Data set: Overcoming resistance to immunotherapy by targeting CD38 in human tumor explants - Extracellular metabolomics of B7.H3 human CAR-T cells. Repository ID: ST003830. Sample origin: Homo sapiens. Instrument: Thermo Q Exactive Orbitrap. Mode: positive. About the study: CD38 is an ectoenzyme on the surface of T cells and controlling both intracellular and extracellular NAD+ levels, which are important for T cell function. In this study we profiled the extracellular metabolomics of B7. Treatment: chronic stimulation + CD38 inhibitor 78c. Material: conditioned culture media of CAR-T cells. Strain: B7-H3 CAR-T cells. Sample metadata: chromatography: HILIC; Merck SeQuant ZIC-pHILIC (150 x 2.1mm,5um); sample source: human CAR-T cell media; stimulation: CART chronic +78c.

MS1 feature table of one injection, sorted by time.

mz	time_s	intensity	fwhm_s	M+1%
121.065	293	9.5e5	15	-
551.200	293	7.7e5	15	-
79.054	293	7.1e5	14	-
241.064	293	6.7e5	20	-
444.126	293	5.2e5	16	-
189.069	293	4.4e5	40	-
118.067	293	4.2e5	14	-
207.113	295	2.8e6	17	-
307.111	295	1.2e6	48	-
404.218	295	1.1e6	23	-
112.087	295	1.1e6	7	-
377.094	295	1.0e6	29	-
105.070	295	8.0e5	13	-
217.064	295	7.4e5	25	-
420.202	295	5.2e5	14	-
598.208	295	4.5e5	18	-
489.590	295	3.9e5	13	-
167.084	296	3.3e6	16	-
705.225	296	2.7e6	18	-
250.092	296	2.4e6	25	-
353.093	296	2.3e6	29	-
77.039	296	1.3e6	8	-
166.100	296	1.1e6	6	-
120.089	296	7.8e5	10	-
329.093	296	7.3e5	37	-
158.090	296	6.3e5	20	-
199.117	296	6.0e5	8	-
152.108	296	5.8e5	24	-
332.111	296	5.7e5	51	-
93.070	296	5.6e5	17	-
417.109	296	4.6e5	21	-
311.160	296	4.3e5	13	-
313.176	296	4.0e5	22	-
120.077	297	3.4e6	15	-
166.029	297	1.8e6	16	-
518.196	297	1.8e6	16	27
560.206	297	1.6e6	16	-
148.076	297	9.4e5	17	-
169.084	297	5.9e5	14	-
168.113	297	4.5e5	25	-
114.037	298	2.4e6	22	-
550.198	298	2.3e6	16	-
230.114	298	2.1e6	18	-
128.053	298	1.8e6	28	-
222.080	298	6.0e5	37	-
352.938	298	5.4e5	25	-
158.093	298	4.6e5	26	-
91.736	298	3.3e5	33	-
395.127	299	2.1e6	25	27
311.122	299	1.9e6	29	-
104.071	299	1.8e6	18	-
155.034	299	1.7e6	24	-
325.121	299	1.0e6	34	-
162.039	299	6.6e5	24	-
347.136	299	6.1e5	21	-
240.142	299	4.0e5	23	-
181.080	299	3.6e5	17	-
173.045	300	1.8e6	29	-
198.079	300	5.8e5	13	-
275.139	300	4.1e5	5	-
96.056	300	4.0e5	11	-
120.091	300	3.7e5	18	-
259.137	300	3.7e5	22	-
234.149	302	6.9e5	37	-
294.169	302	6.0e5	18	-
561.209	302	5.3e5	20	-
340.114	302	4.2e5	22	-
166.107	302	4.2e5	9	-
269.137	302	4.2e5	33	-
166.104	302	4.1e5	14	-
213.099	303	1.7e6	40	-
127.050	303	7.9e5	20	-
166.030	303	7.7e5	7	-
120.117	303	7.4e5	11	-
120.046	303	6.5e5	7	-
218.102	303	3.9e5	26	-
100.076	303	3.3e5	37	-
320.151	304	9.7e5	10	-
353.099	304	8.7e5	7	-
398.128	304	7.8e5	29	-
312.127	304	3.6e5	22	-
112.051	305	2.1e6	6	-
268.133	305	8.7e5	18	-
347.083	305	6.7e5	13	-
156.102	305	3.9e5	13	-
176.071	305	3.6e5	5	-
157.061	306	3.2e6	32	-
186.076	306	2.4e6	17	12
144.066	306	1.4e6	25	-
129.066	306	1.2e6	17	-
214.091	306	1.0e6	36	-
397.081	306	9.9e5	63	-
234.077	306	9.0e5	30	-
127.123	306	5.4e5	13	-
172.097	306	5.2e5	40	-
192.102	306	5.2e5	16	-
162.076	306	4.7e5	23	-
200.103	306	3.9e5	11	-
110.060	306	3.4e5	6	-
279.159	306	3.4e5	24	-
505.243	306	3.3e5	16	-
230.139	307	1.8e6	37	14
189.073	307	1.6e6	13	-
144.982	307	1.3e6	29	-
393.192	307	8.1e5	20	-
138.055	307	7.4e5	14	-
287.141	307	7.1e5	12	-
146.980	307	6.2e5	16	-
458.200	307	5.6e5	8	-
202.180	307	4.6e5	33	-
110.071	307	4.4e5	21	-
155.107	307	4.2e5	32	-
273.119	307	4.1e5	16	-
254.141	307	4.1e5	13	-
149.071	307	3.9e5	20	-
288.092	307	3.4e5	16	-
84.064	307	3.4e5	8	-
142.086	307	3.3e5	14	-
168.150	307	3.2e5	14	-
204.087	308	2.8e6	22	10
258.134	308	2.4e6	29	-
128.071	308	1.3e6	47	-
137.039	308	1.0e6	13	-
248.149	308	9.4e5	32	-
376.177	308	4.9e5	15	-
261.108	308	4.6e5	16	-
301.120	308	4.3e5	11	-
206.048	308	3.9e5	25	-
156.051	308	3.6e5	16	-
331.130	310	8.4e5	13	-
294.172	310	6.7e5	26	-
395.191	310	6.6e5	18	-
199.071	310	5.4e5	20	-
412.129	310	5.0e5	22	-
358.166	310	4.9e5	9	-
168.066	310	4.8e5	15	-
98.096	310	3.9e5	5	-
187.144	310	3.8e5	24	-
170.118	310	3.5e5	26	-
115.123	310	3.4e5	21	-
186.113	310	3.3e5	11	-
255.098	311	2.9e6	45	14
414.121	311	2.7e6	18	17
201.087	311	2.3e6	17	-
232.101	311	2.1e6	18	-
201.124	311	1.5e6	16	-
195.077	311	1.3e6	16	-
242.113	311	1.2e6	20	-
139.098	311	1.2e6	13	-
102.055	311	1.2e6	21	-
510.227	311	8.2e5	13	31
261.040	311	7.1e5	16	-
118.067	311	6.8e5	16	-
240.098	311	4.4e5	37	-
220.082	311	4.0e5	24	-
291.640	311	3.8e5	16	-
415.098	312	8.4e5	38	-
151.087	312	6.2e5	17	-
312.095	312	5.9e5	14	-
137.090	312	5.1e5	9	-
112.039	312	5.0e5	21	-
186.160	312	4.6e5	29	-
294.141	312	4.6e5	20	-
513.159	312	4.6e5	15	-
231.044	312	4.5e5	15	-
317.140	312	4.2e5	38	-
168.138	312	4.0e5	26	-
394.188	313	3.4e6	20	-
157.067	313	3.2e6	13	9
101.041	313	2.5e6	14	-
192.092	313	2.2e6	15	11
292.125	313	2.2e6	16	-
124.087	313	1.7e6	28	-
409.185	313	1.5e6	16	-
175.077	313	1.4e6	16	-
248.094	313	1.2e6	20	-
137.053	313	7.9e5	17	-
156.070	313	7.1e5	14	-
315.102	313	7.1e5	13	-
511.138	313	6.8e5	10	-
308.117	313	5.8e5	25	-
124.057	313	5.7e5	14	-
152.082	313	5.5e5	10	-
152.047	313	5.3e5	41	-
283.140	313	5.1e5	22	-
408.188	313	4.9e5	15	-
340.141	313	4.1e5	9	-
282.118	313	3.9e5	21	-
283.122	313	3.7e5	41	-
260.044	313	3.5e5	15	-
142.067	314	2.6e6	11	-
137.041	314	2.0e6	8	-
410.180	314	1.8e6	16	-
123.081	314	1.2e6	14	-
308.155	314	1.2e6	16	-
214.073	314	8.9e5	10	-
240.109	314	8.7e5	14	-
176.092	314	7.4e5	25	-
364.136	314	6.7e5	8	-
100.044	314	4.4e5	15	-
375.122	314	3.9e5	17	-
285.125	314	3.9e5	14	-
226.069	314	3.6e5	7	-
330.081	314	3.4e5	15	-
160.025	314	3.4e5	16	-
198.113	314	3.3e5	24	-
228.098	315	1.3e6	14	-
124.063	315	1.2e6	16	-
273.084	315	1.1e6	14	-
178.072	315	5.4e5	21	-
89.071	315	4.9e5	17	-
113.071	315	4.7e5	21	-
109.076	315	4.4e5	24	-
514.155	315	3.7e5	15	-
392.065	315	3.3e5	14	-
295.066	316	3.1e6	15	13
130.159	316	2.4e6	28	12
413.125	316	2.1e6	18	-
127.056	316	1.7e6	15	-
203.103	316	1.2e6	22	-
211.118	316	1.2e6	15	-
154.098	316	1.1e6	15	-
200.055	316	7.7e5	18	-
272.129	316	7.2e5	10	-
194.091	316	7.0e5	15	-
145.047	316	7.0e5	15	-
138.055	316	6.6e5	9	-
126.060	316	5.5e5	11	-
174.081	316	4.9e5	15	-
302.104	316	4.6e5	11	-
173.084	316	4.2e5	8	-
201.074	316	3.7e5	14	-
128.082	316	3.3e5	14	-
213.124	316	3.3e5	22	-
175.002	318	3.0e6	17	-
185.056	318	5.3e5	16	-
110.035	318	4.8e5	13	-
134.081	318	3.8e5	14	-
207.071	318	3.6e5	5	-
211.071	318	3.5e5	23	-
190.071	318	3.5e5	30	-
119.035	319	7.6e5	18	-
137.088	319	6.7e5	11	-
104.107	319	4.6e5	36	-
273.125	320	2.7e6	13	-
142.050	320	1.7e6	20	-
324.182	320	1.6e6	9	-
509.218	320	1.3e6	57	-
174.089	320	6.0e5	16	-
310.114	320	4.8e5	21	-
366.137	320	3.6e5	7	-
370.078	320	3.2e5	7	-
424.215	321	2.5e6	9	15
423.219	321	1.2e6	8	-
428.156	321	1.1e6	8	-
148.097	321	1.0e6	15	-
427.159	322	4.7e5	8	-
380.172	322	4.0e5	8	-
108.068	322	3.5e5	16	-
316.137	323	2.9e6	36	-
126.066	323	1.8e6	21	-
262.165	323	1.1e6	21	-
266.104	323	1.1e6	9	-
124.039	323	6.5e5	24	-
252.034	323	6.0e5	44	-
321.081	323	5.7e5	7	-
132.063	323	5.6e5	6	-
343.064	323	5.4e5	16	-
345.130	323	4.0e5	16	-
323.186	323	3.7e5	8	-
289.139	323	3.7e5	30	-
528.190	323	3.4e5	6	-
177.000	323	3.2e5	7	-
217.097	325	6.8e5	17	-
132.119	325	6.2e5	5	-
132.066	325	4.2e5	14	-
232.135	325	3.8e5	14	-
269.144	326	2.1e6	16	18
258.108	326	1.3e6	16	-
144.102	327	2.3e6	28	-
136.076	327	1.5e6	22	-
132.142	328	2.0e6	14	-
169.097	328	8.5e5	28	-
174.132	328	4.7e5	21	-
120.045	328	4.4e5	16	-
319.116	328	3.8e5	21	-
326.192	328	3.2e5	20	-
245.150	329	1.6e6	22	-
132.119	329	1.2e6	6	-
146.060	329	7.0e5	21	-
269.124	329	5.2e5	22	-
416.260	329	4.3e5	14	-
231.074	329	3.5e5	15	-
436.162	329	3.5e5	9	-
192.066	330	2.8e6	16	-
466.201	330	2.4e6	6	-
86.099	330	2.1e6	14	-
175.119	330	9.6e5	25	-
291.170	330	8.3e5	18	-
102.066	330	6.9e5	13	-
329.143	331	4.5e5	24	-
138.116	334	1.2e6	17	-
210.096	334	8.5e5	18	-
142.123	334	3.9e5	39	-
132.143	335	2.4e6	11	-
131.936	336	3.5e5	16	-
230.114	337	2.2e6	21	-
87.094	337	1.0e6	19	-
132.089	337	7.4e5	7	-
147.077	337	3.7e5	17	-
210.079	337	3.7e5	42	-
281.134	337	3.5e5	20	-
227.086	338	6.1e5	13	-
132.082	338	3.6e5	6	-
212.103	339	4.5e5	39	-
198.113	339	3.3e5	23	-
249.108	341	4.9e5	22	-
687.214	341	4.6e5	26	-
129.105	341	4.4e5	7	-
308.117	341	4.1e5	18	-
231.117	341	3.7e5	10	-
200.092	341	3.3e5	15	-
276.090	341	3.2e5	25	-
125.071	342	2.3e6	16	11
320.134	342	9.8e5	20	-
130.050	342	5.4e5	36	-
285.108	342	3.7e5	15	-
197.092	342	3.5e5	29	-
280.139	342	3.3e5	16	-
510.221	343	3.8e5	24	-
168.138	343	3.7e5	18	-
204.135	343	3.6e5	5	-
123.055	344	1.8e6	46	-
239.139	344	1.8e6	18	15
370.234	344	1.7e6	50	24
271.109	344	8.7e5	8	-
163.071	344	8.6e5	14	-
277.066	344	8.0e5	11	-
199.089	344	6.5e5	10	-
420.150	344	6.2e5	34	-
215.066	344	5.5e5	32	-
220.082	344	4.9e5	22	-
202.180	344	4.4e5	16	-
104.107	344	3.7e5	11	-
102.055	344	3.7e5	23	-
172.097	344	3.5e5	15	-
303.228	344	3.3e5	37	-
200.165	345	3.2e6	26	16
153.066	345	1.3e6	20	-
202.119	345	1.3e6	15	-
526.222	345	1.3e6	30	-
158.081	345	1.2e6	13	-
186.076	345	8.2e5	11	-
142.069	345	6.7e5	21	-
184.108	345	6.4e5	25	-
151.144	345	5.8e5	11	-
176.092	345	5.5e5	22	-
174.113	345	5.3e5	20	-
275.124	345	5.1e5	17	-
152.071	345	4.1e5	17	-
358.197	345	3.8e5	23	-
134.118	345	3.5e5	16	-
246.078	345	3.3e5	9	-
186.096	345	3.2e5	16	-
217.118	346	8.0e5	14	-
187.225	346	3.8e5	20	-
160.097	347	1.1e6	13	-
286.140	347	8.8e5	16	-
172.061	347	7.7e5	15	-
176.071	347	4.2e5	9	-
127.087	349	2.9e6	5	-
140.082	349	1.5e6	6	-
113.071	349	1.4e6	6	-
157.097	349	9.2e5	7	-
154.098	349	8.9e5	6	-
117.066	349	8.6e5	10	-
257.077	349	7.6e5	9	-
115.087	349	7.6e5	6	-
110.071	349	7.4e5	7	-
172.108	349	7.2e5	9	-
187.144	349	7.2e5	5	-
182.092	349	6.9e5	5	-
158.093	349	6.6e5	14	-
99.055	349	6.1e5	5	-
156.102	349	5.8e5	5	-
128.082	349	5.5e5	8	-
89.071	349	5.3e5	6	-
218.139	349	4.9e5	7	-
180.087	349	4.7e5	14	-
196.108	349	4.7e5	7	-
200.103	349	4.3e5	8	-
84.081	349	4.2e5	20	-
168.077	349	4.2e5	16	-
138.066	349	4.1e5	9	-
123.041	349	4.0e5	15	-
152.082	349	3.9e5	10	-
86.076	349	3.8e5	7	-
243.098	349	3.6e5	7	-
392.172	349	3.6e5	20	-
109.101	349	3.5e5	17	-
